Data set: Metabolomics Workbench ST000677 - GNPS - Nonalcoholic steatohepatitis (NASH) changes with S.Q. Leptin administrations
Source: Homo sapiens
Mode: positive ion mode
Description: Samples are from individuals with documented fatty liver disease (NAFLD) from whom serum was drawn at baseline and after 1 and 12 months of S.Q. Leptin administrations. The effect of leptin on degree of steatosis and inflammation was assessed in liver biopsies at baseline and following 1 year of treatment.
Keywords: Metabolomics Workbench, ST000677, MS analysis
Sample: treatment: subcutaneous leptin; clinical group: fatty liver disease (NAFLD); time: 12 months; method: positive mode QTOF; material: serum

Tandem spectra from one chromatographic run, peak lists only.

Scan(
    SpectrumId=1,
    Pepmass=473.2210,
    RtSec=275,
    data={117.0093: 2, 147.0200: 12, 147.1165: 4, 165.0309: 5, 210.9910: 4, 229.0020: 5, 305.0323: 6, 361.0964: 12, 417.1577: 100, 473.2204: 49}
)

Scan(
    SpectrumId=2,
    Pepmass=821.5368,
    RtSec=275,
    data={219.1753: 21, 350.1696: 35, 431.2396: 6, 512.2673: 5, 568.3394: 33, 638.4792: 5, 761.3073: 4, 786.4994: 100, 804.4976: 10, 804.5258: 7}
)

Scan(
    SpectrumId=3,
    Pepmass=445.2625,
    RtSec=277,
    data={164.9870: 6, 174.1453: 5, 178.9988: 10, 247.0639: 12, 263.0561: 7, 268.2781: 5, 312.2976: 6, 410.3835: 9, 427.2479: 100, 428.3841: 15}
)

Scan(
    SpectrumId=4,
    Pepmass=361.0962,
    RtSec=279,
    data={163.0752: 6, 164.0797: 8, 215.1390: 4, 223.0496: 17, 240.9816: 14, 241.0564: 6, 279.1206: 9, 301.1382: 45, 305.0326: 15, 361.0968: 100}
)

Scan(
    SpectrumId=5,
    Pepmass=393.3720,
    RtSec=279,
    data={71.0878: 4, 149.0228: 100, 150.0263: 90, 151.0287: 49, 167.0337: 12, 168.0366: 10, 169.0399: 10, 280.1663: 12, 281.1627: 11, 393.3668: 9}
)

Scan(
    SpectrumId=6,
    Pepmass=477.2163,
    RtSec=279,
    data={215.1431: 9, 223.0509: 13, 243.1745: 3, 271.2045: 17, 279.1143: 26, 305.0324: 14, 335.1773: 48, 361.0952: 35, 417.1589: 100, 477.2173: 8}
)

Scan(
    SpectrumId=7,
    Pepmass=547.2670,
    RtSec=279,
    data={59.0621: 9, 129.1066: 1, 133.0810: 1, 157.0799: 1, 157.1047: 2, 413.2790: 2, 489.3398: 2, 511.4565: 1, 530.3670: 7, 547.2681: 100}
)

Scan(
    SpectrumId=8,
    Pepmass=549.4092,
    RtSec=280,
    data={133.0994: 10, 239.1811: 13, 317.1061: 13, 377.0977: 20, 403.3089: 17, 467.2345: 18, 489.2410: 90, 514.4373: 10, 532.4355: 8, 549.4016: 100}
)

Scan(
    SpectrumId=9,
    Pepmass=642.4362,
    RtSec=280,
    data={119.0849: 19, 239.2371: 6, 385.2916: 21, 487.3412: 13, 505.3509: 29, 512.1881: 7, 568.2585: 5, 625.3199: 52, 625.4055: 100, 642.4298: 83}
)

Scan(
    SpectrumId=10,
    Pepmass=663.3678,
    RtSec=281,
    data={184.0695: 5, 453.1233: 3, 495.2679: 3, 509.1934: 6, 565.2451: 8, 621.3150: 18, 622.3179: 10, 622.3441: 4, 643.2879: 7, 663.3607: 100}
)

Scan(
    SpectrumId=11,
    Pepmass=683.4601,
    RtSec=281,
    data={454.1211: 2, 509.1836: 3, 510.1866: 8, 511.1875: 11, 566.2519: 4, 567.2523: 11, 621.3140: 4, 622.3095: 18, 623.3142: 100, 683.4598: 19}
)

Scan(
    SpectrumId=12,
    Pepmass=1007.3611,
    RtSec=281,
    data={386.3567: 3, 621.3316: 11, 622.3012: 5, 643.2912: 15, 644.2915: 7, 895.2346: 69, 947.3560: 4, 951.3033: 27, 963.3682: 2, 1007.3740: 100}
)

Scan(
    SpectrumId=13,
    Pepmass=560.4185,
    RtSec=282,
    data={57.0732: 3, 88.1154: 26, 313.2686: 6, 383.3145: 4, 543.4057: 10, 560.4199: 100}
)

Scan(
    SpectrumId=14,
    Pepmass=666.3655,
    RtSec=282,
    data={223.0508: 1, 271.2062: 1, 279.1149: 1, 335.1771: 2, 433.1509: 2, 453.1219: 2, 509.1830: 12, 565.2460: 9, 621.3085: 92, 666.3652: 100}
)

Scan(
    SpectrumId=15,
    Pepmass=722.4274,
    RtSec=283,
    data={101.1081: 1, 102.1288: 29, 335.1778: 1, 433.1562: 2, 453.1218: 1, 509.1839: 7, 565.2428: 7, 621.3088: 100, 720.1155: 1, 722.4222: 90}
)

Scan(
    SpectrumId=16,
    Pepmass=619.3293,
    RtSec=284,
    data={271.2189: 44, 339.2572: 49, 509.1770: 60, 619.3346: 100}
)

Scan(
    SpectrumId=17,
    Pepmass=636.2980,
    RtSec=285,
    data={509.1707: 40, 565.2473: 26, 621.3025: 100}
)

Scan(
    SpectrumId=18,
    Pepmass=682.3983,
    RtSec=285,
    data={335.1759: 6, 336.1799: 7, 453.1202: 5, 454.1244: 7, 509.1830: 17, 510.1865: 29, 565.2451: 11, 566.2485: 33, 621.3081: 22, 622.3104: 100}
)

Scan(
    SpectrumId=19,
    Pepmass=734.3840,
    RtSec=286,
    data={114.0916: 5, 184.0727: 3, 335.1823: 2, 453.1175: 1, 509.1830: 7, 565.2473: 5, 619.3556: 2, 621.3050: 100, 699.4813: 1, 734.3873: 93}
)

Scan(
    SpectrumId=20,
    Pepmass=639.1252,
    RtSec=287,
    data={335.1769: 8, 336.1806: 8, 453.1217: 8, 454.1255: 9, 509.1837: 20, 510.1870: 25, 565.2463: 12, 566.2491: 33, 621.3087: 19, 622.3114: 100}
)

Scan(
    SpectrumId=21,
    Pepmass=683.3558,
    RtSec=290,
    data={500.4464: 8, 509.1851: 1, 510.1879: 6, 511.1925: 10, 566.2516: 4, 567.2471: 9, 621.3091: 2, 622.3143: 17, 623.3146: 100, 624.4347: 11}
)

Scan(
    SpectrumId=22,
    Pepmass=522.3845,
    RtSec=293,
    data={59.0638: 1, 132.1375: 7, 155.0104: 1, 184.0717: 3, 350.3794: 15, 368.3932: 8, 504.3815: 11, 505.4283: 2, 520.7305: 1, 522.3889: 100}
)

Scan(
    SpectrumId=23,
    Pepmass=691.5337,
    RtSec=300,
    data={184.0725: 6, 301.1396: 33, 413.2648: 100, 691.5354: 30}
)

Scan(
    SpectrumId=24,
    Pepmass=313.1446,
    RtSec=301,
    data={57.0701: 1, 91.0553: 79, 121.0249: 1, 149.0230: 100, 149.1330: 1, 205.0842: 31, 239.0582: 3, 271.9507: 1, 296.2251: 5, 313.1467: 73}
)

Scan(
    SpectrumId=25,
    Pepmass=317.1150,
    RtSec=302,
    data={79.0654: 2, 98.9771: 1, 128.9473: 2, 128.9594: 1, 238.9235: 4, 256.9663: 12, 258.2589: 3, 299.2798: 7, 300.2611: 4, 317.1159: 100}
)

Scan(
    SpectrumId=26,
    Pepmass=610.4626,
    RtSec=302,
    data={165.0907: 18, 266.9995: 3, 355.0758: 13, 431.3837: 100, 550.3241: 6, 575.4680: 6, 575.4998: 8, 593.4305: 15, 593.4757: 10, 593.5212: 4}
)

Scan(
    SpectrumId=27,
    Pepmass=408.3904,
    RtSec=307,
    data={57.0724: 1, 71.0874: 3, 113.1312: 3, 121.0270: 1, 149.0231: 100, 167.0340: 14, 261.1493: 3, 279.1579: 10, 391.2829: 76, 408.3928: 3}
)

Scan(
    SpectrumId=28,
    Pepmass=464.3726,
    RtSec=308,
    data={74.0979: 45, 186.1191: 3, 339.3565: 3, 343.0215: 9, 417.3154: 3, 418.3676: 3, 446.3944: 3, 447.1022: 5, 447.3316: 4, 464.3751: 100}
)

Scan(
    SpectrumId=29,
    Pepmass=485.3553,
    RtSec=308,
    data={59.0649: 3, 256.2566: 9, 256.2691: 2, 365.2637: 13, 365.2791: 2, 467.3095: 2, 467.4346: 6, 468.4169: 6, 485.3547: 100}
)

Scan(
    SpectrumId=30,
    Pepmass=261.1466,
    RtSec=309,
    data={98.9760: 100, 99.9783: 46, 140.0036: 73, 141.0036: 47, 141.0378: 49, 158.9993: 60, 159.0349: 62, 160.0018: 74, 201.0199: 11, 201.0659: 39}
)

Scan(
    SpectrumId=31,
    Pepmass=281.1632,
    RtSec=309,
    data={121.0283: 3, 122.0315: 2, 123.0342: 4, 149.0226: 57, 150.0260: 81, 151.0279: 100, 205.0848: 3, 206.0885: 8, 207.0903: 17, 281.1660: 25}
)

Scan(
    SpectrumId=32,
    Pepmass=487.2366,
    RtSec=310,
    data={147.0199: 8, 147.1141: 3, 165.0349: 4, 210.9881: 2, 229.0027: 6, 305.0372: 8, 361.0930: 13, 415.8164: 2, 417.1567: 100, 487.2372: 60}
)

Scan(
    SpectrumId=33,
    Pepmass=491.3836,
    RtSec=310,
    data={59.0630: 27, 100.1132: 5, 101.1081: 11, 357.3040: 8, 459.3996: 6, 473.3838: 2, 491.3883: 100}
)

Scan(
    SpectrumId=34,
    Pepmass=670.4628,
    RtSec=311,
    data={119.0841: 23, 129.0496: 10, 239.2379: 8, 385.2959: 30, 501.3554: 43, 519.3729: 52, 653.3752: 13, 653.4178: 15, 653.4633: 100, 653.5358: 13}
)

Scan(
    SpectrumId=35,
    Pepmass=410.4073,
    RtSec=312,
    data={59.0634: 30, 149.0234: 32, 150.0237: 19, 151.0242: 17, 169.0506: 8, 281.1634: 9, 359.7413: 8, 393.2760: 8, 393.2932: 42, 410.4032: 100}
)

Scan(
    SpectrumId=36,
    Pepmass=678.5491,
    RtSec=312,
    data={184.0727: 23, 185.0758: 11, 186.0772: 9, 187.0811: 1, 660.5374: 1, 675.5254: 1, 676.3810: 1, 678.5511: 100}
)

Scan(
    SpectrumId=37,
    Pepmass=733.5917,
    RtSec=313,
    data={184.0726: 24, 657.5328: 1, 675.5399: 100, 733.5920: 23}
)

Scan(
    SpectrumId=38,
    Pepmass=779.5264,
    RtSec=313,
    data={184.0742: 2, 514.4562: 7, 616.4037: 1, 638.4503: 18, 695.2952: 1, 697.5191: 67, 779.5209: 100}
)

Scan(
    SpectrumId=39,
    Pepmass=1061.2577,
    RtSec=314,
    data={514.4575: 2, 638.4335: 5, 638.4716: 2, 639.4361: 1, 697.5195: 39, 698.5280: 16, 750.5081: 2, 1001.4381: 1, 1057.8915: 2, 1061.2623: 100}
)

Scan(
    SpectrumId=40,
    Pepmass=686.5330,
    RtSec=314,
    data={149.0228: 30, 184.0704: 25, 205.0862: 12, 279.1591: 40, 391.2837: 100, 408.3119: 7, 514.4542: 16, 638.4537: 33, 675.5391: 77, 676.5433: 8}
)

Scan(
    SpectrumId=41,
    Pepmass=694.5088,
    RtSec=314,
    data={236.2378: 1, 415.2810: 3, 448.7761: 1, 474.4622: 6, 474.4865: 1, 492.4747: 10, 579.5326: 38, 654.4196: 4, 664.9772: 4, 694.5146: 100}
)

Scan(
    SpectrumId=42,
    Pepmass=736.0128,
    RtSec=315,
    data={184.0726: 25, 638.4402: 15, 676.4696: 13, 676.5291: 15, 677.5483: 100, 678.5561: 14, 697.5250: 45, 698.5245: 15, 706.0104: 37, 736.0224: 81}
)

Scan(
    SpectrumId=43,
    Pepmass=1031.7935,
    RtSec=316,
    data={624.3447: 1, 641.5161: 1, 643.2743: 2, 694.5291: 2, 697.5282: 12, 713.5012: 2, 971.3874: 3, 971.4282: 2, 1000.5992: 3, 1031.7786: 100}
)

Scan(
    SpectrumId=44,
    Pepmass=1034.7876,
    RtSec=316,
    data={414.2699: 6, 514.4464: 5, 638.4619: 14, 643.2658: 9, 643.3011: 11, 644.2930: 20, 697.5229: 92, 698.5119: 6, 698.5452: 7, 1034.7941: 100}
)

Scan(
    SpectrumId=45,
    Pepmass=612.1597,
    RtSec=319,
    data={207.0330: 11, 223.0640: 27, 266.9997: 6, 281.0509: 70, 297.0817: 52, 299.0606: 9, 355.0670: 75, 373.0806: 9, 595.1329: 24, 612.1620: 100}
)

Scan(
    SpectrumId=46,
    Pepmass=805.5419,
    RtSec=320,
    data={184.0741: 1, 413.2622: 2, 414.2717: 4, 415.2689: 2, 540.4758: 10, 664.4642: 20, 721.2064: 1, 723.5393: 84, 746.4678: 2, 805.5379: 100}
)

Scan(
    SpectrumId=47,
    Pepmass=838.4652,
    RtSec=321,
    data={184.0713: 13, 655.6006: 6, 664.4716: 3, 723.5494: 11, 724.5446: 11, 778.4702: 8, 778.5079: 4, 779.5471: 13, 780.5424: 100, 820.5587: 6}
)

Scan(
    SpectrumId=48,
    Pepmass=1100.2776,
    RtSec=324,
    data={540.4714: 2, 664.4500: 2, 664.4728: 3, 665.4634: 1, 723.5396: 38, 724.5486: 15, 725.5581: 2, 775.4916: 2, 776.4957: 2, 1100.2874: 100}
)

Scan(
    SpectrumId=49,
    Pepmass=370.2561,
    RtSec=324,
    data={118.9223: 5, 162.9455: 21, 173.1214: 4, 184.0744: 5, 222.0179: 4, 262.2536: 26, 353.3289: 6, 353.3472: 8, 361.2505: 22, 370.2541: 100}
)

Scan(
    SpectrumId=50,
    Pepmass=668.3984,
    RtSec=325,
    data={159.0808: 7, 215.1417: 6, 231.0821: 5, 253.1201: 5, 539.2448: 10, 595.3183: 33, 623.3376: 4, 623.3707: 5, 651.3784: 100, 668.3962: 22}
)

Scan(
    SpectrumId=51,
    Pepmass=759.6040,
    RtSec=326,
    data={184.0719: 29, 185.0739: 1, 699.5394: 1, 701.5545: 100}
)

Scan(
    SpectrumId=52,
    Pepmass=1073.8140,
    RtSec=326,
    data={540.4622: 3, 540.4906: 1, 664.4442: 1, 664.4734: 6, 723.5381: 100, 724.5285: 6, 1013.4633: 5, 1042.9316: 1, 1073.8020: 89}
)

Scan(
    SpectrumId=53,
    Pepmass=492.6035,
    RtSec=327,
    data={60.0818: 3, 101.1090: 4, 102.1280: 100, 149.0228: 5, 391.2829: 5, 429.3787: 3, 447.3475: 4, 475.2730: 4, 475.3238: 2, 475.3543: 3}
)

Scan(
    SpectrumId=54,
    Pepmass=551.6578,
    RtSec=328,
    data={59.0625: 21, 175.1469: 2, 469.3236: 9, 469.3468: 11, 491.3122: 3, 491.3231: 5, 533.4053: 8, 533.4750: 4, 534.3918: 3, 551.6596: 100}
)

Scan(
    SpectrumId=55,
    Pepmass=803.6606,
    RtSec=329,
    data={184.0726: 18, 301.1389: 1, 413.2647: 66, 803.6564: 100}
)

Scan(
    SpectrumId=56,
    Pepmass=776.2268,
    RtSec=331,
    data={281.0501: 14, 297.0814: 5, 341.0173: 11, 355.0688: 31, 371.1000: 38, 429.0858: 19, 445.1189: 22, 503.1057: 14, 741.1927: 17, 776.2301: 100}
)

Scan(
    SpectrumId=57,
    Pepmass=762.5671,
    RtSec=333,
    data={184.0742: 16, 310.3065: 1, 704.5177: 100, 712.5481: 1, 726.5065: 2, 745.5364: 2, 745.5811: 1, 762.5783: 59}
)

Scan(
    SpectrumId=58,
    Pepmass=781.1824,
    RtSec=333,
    data={184.0724: 100, 185.0758: 10, 360.0770: 3, 371.1038: 3, 447.1276: 4, 448.1151: 5, 746.1910: 3, 746.2156: 3, 779.0821: 4, 781.1902: 99}
)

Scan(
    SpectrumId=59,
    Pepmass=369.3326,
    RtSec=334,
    data={57.0732: 5, 85.0668: 18, 89.1158: 8, 164.9504: 7, 200.9592: 5, 266.9913: 6, 267.2655: 30, 285.2936: 5, 324.3250: 13, 369.3362: 100}
)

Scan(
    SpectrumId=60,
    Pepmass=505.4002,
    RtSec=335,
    data={59.0624: 16, 115.0874: 2, 149.0270: 1, 174.1295: 3, 195.0643: 2, 470.3758: 4, 505.4006: 100}
)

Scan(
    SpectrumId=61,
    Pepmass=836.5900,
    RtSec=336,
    data={165.0881: 1, 184.0719: 9, 429.3677: 2, 711.5298: 1, 776.4793: 2, 777.4401: 3, 777.5152: 2, 777.5872: 2, 778.5339: 100, 836.5941: 45}
)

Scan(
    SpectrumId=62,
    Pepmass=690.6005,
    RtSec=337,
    data={86.0979: 1, 124.9995: 2, 184.0725: 100, 185.0757: 25, 672.5493: 6, 688.3615: 3}
)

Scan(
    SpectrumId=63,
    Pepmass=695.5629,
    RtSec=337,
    data={184.0683: 1, 482.5019: 1, 488.4827: 1, 512.5024: 11, 579.5347: 1, 580.5324: 16, 610.3186: 1, 636.4899: 24, 678.5230: 2, 695.5636: 100}
)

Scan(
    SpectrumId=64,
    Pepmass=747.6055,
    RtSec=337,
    data={184.0724: 39, 219.1727: 1, 469.3288: 1, 689.5547: 79, 712.5344: 2, 729.5800: 4, 747.5981: 100}
)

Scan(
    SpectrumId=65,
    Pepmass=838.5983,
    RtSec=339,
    data={184.0722: 9, 577.5096: 1, 578.5170: 7, 753.5202: 3, 779.4507: 1, 779.5807: 2, 780.5501: 100, 806.5048: 2, 838.6054: 32}
)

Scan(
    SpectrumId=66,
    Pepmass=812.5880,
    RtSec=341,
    data={184.0722: 11, 752.5232: 1, 754.5344: 100, 812.5864: 43}
)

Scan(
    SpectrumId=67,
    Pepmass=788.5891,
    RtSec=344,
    data={184.0732: 12, 730.5352: 100, 788.5892: 30}
)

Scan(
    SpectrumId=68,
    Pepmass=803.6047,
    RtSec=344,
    data={184.0724: 8, 219.1737: 100, 220.1775: 77, 221.1802: 20, 413.2641: 14, 620.4696: 9, 730.4704: 4, 744.4639: 10, 786.5311: 36, 800.9931: 2}
)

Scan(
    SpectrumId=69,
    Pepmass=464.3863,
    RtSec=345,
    data={74.0978: 100, 149.0236: 19, 343.0229: 10, 405.3705: 63, 417.3227: 16, 429.3675: 68, 431.0824: 12, 431.3784: 11, 447.1126: 11, 447.3527: 58}
)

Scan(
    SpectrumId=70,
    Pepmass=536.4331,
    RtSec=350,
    data={161.1315: 7, 263.1659: 4, 313.2711: 22, 501.3878: 100, 536.4287: 19}
)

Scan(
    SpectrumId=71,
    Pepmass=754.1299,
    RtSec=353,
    data={184.0732: 100, 185.0779: 11, 543.4981: 15, 703.5791: 16, 704.5941: 19, 725.5483: 12, 725.5934: 13, 726.5320: 14, 726.5652: 21, 727.5674: 14}
)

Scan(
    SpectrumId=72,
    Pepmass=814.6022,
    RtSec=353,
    data={184.0727: 10, 756.5512: 100, 814.6040: 27}
)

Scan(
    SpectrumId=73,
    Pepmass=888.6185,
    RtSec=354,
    data={184.0728: 6, 341.3064: 5, 342.3073: 3, 627.5323: 17, 628.5363: 100, 830.5679: 87, 888.6168: 23}
)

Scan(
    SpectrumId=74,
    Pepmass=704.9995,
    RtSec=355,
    data={86.0977: 3, 124.9997: 6, 166.0623: 1, 184.0727: 100, 185.0755: 30, 686.5667: 6, 702.3302: 3}
)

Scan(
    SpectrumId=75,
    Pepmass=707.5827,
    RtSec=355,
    data={184.0729: 15, 185.0761: 8, 186.0777: 11, 187.0806: 3, 188.0797: 1, 689.5701: 1, 704.5651: 1, 705.3714: 1, 705.5779: 1, 707.5839: 100}
)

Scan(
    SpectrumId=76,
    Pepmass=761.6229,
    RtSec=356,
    data={184.0729: 23, 685.5572: 1, 703.5726: 100, 761.6207: 22}
)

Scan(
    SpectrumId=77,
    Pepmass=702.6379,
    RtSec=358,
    data={125.0025: 2, 184.0723: 100, 185.0759: 9, 667.4956: 2, 684.5506: 3, 685.5233: 2, 685.5596: 7}
)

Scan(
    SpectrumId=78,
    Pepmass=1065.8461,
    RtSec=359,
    data={184.0716: 10, 542.4801: 2, 666.4748: 9, 703.5714: 100, 704.5720: 5, 725.5496: 61, 726.5631: 1, 780.5656: 1, 804.5462: 1, 1065.8409: 53}
)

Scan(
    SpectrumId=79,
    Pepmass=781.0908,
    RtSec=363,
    data={86.0970: 1, 124.9999: 3, 184.0730: 100, 185.0755: 5, 597.4691: 2, 721.4742: 2, 779.0520: 1}
)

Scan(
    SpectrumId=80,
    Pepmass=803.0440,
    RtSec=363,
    data={184.0740: 24, 502.3276: 5, 619.4698: 22, 620.4644: 6, 743.4620: 15, 744.5521: 100, 745.5551: 28, 782.5628: 7, 801.5439: 7, 803.0453: 34}
)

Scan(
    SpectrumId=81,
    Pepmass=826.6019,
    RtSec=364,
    data={184.0735: 25, 627.5400: 2, 643.4518: 3, 643.4822: 3, 669.5499: 2, 766.5380: 2, 767.4701: 4, 767.4921: 2, 768.5513: 100, 782.5626: 4}
)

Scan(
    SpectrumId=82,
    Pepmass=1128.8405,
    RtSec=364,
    data={666.4916: 18, 725.5580: 100, 726.5264: 17, 726.5647: 13, 728.5512: 14, 751.5671: 79, 752.5659: 26, 766.5554: 23, 802.5114: 11, 804.5624: 11}
)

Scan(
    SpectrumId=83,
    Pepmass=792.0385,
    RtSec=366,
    data={184.0721: 35, 369.3508: 100, 370.3519: 92, 404.3929: 39, 405.3891: 33, 603.5291: 22, 778.5331: 73, 779.5276: 49, 783.5627: 23, 792.0306: 61}
)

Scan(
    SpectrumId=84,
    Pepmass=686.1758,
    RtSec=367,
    data={207.0317: 4, 223.0631: 11, 281.0502: 19, 297.0833: 10, 341.0209: 5, 355.0696: 53, 371.1009: 35, 391.2812: 11, 429.0851: 12, 686.1811: 100}
)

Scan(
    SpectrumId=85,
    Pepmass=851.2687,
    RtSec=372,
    data={184.0720: 30, 355.0695: 100, 356.0703: 76, 371.1008: 72, 372.0998: 59, 429.0862: 29, 430.0885: 34, 445.1161: 44, 446.1192: 44, 816.2144: 84}
)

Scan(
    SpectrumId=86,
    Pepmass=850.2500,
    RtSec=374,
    data={184.0727: 15, 281.0497: 6, 341.0147: 9, 355.0661: 29, 371.0991: 22, 429.0833: 10, 445.1121: 7, 732.5564: 4, 815.2025: 6, 850.2458: 100}
)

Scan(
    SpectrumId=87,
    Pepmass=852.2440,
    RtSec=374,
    data={184.0742: 9, 355.0713: 17, 357.0669: 11, 371.0948: 8, 372.0958: 8, 431.0935: 9, 445.1197: 8, 794.5551: 10, 817.1919: 9, 852.2436: 100}
)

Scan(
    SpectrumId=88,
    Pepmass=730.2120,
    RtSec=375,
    data={86.0974: 2, 125.0025: 3, 184.0733: 100, 185.0765: 7, 589.5101: 1, 711.5472: 1, 711.5924: 2, 712.5867: 1, 719.6042: 2, 728.2700: 2}
)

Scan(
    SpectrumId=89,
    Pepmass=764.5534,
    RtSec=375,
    data={184.0731: 17, 313.2740: 1, 579.5292: 7, 623.4999: 100}
)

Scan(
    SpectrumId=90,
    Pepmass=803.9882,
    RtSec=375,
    data={146.9839: 4, 184.0721: 100, 185.0754: 12, 621.4808: 62, 745.4719: 71, 745.5576: 4, 782.5676: 79, 783.5687: 66, 784.5713: 25, 801.0188: 4}
)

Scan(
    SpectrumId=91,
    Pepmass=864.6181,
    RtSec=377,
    data={184.0717: 12, 608.2970: 1, 782.5582: 3, 806.5648: 100, 864.6082: 20}
)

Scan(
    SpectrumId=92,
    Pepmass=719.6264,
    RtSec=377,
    data={124.9996: 2, 184.0731: 100, 185.0761: 34, 186.0777: 14, 701.5837: 5, 717.3073: 2}
)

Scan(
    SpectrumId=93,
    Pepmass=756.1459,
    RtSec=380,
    data={125.0044: 4, 184.0740: 100, 185.0766: 3}
)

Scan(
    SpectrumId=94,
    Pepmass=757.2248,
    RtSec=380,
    data={124.9988: 5, 184.0728: 100, 185.0742: 10, 496.3680: 2, 755.5376: 3}
)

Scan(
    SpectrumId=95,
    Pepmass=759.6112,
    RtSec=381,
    data={86.0978: 5, 124.9997: 11, 184.0722: 100, 184.8566: 6, 184.9608: 6, 185.0746: 38, 496.3368: 4, 497.3423: 6, 576.5045: 3, 757.1500: 21}
)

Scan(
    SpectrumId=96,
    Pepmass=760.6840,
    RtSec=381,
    data={86.0978: 3, 125.0000: 8, 184.0726: 100, 185.0753: 58, 186.0771: 37, 497.3426: 3, 498.3439: 3, 577.5087: 2, 758.1495: 16}
)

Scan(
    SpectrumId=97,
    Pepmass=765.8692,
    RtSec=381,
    data={184.0716: 2, 579.5340: 4, 580.5327: 26, 623.5032: 7, 624.5048: 100, 760.5745: 1}
)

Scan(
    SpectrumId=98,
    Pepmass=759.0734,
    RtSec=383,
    data={86.0977: 5, 124.9999: 12, 166.0624: 2, 184.0725: 100, 184.9614: 4, 185.0740: 4, 496.3379: 4, 502.3277: 2, 575.5015: 2, 756.1492: 6}
)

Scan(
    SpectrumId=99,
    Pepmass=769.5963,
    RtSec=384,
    data={184.0727: 11, 575.4990: 1, 579.5321: 11, 580.5356: 100, 597.4829: 4, 721.4739: 6, 752.5463: 9, 758.5647: 46, 759.5670: 4}
)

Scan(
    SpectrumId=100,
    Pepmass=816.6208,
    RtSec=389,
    data={184.0727: 14, 758.5660: 100, 781.5566: 2}
)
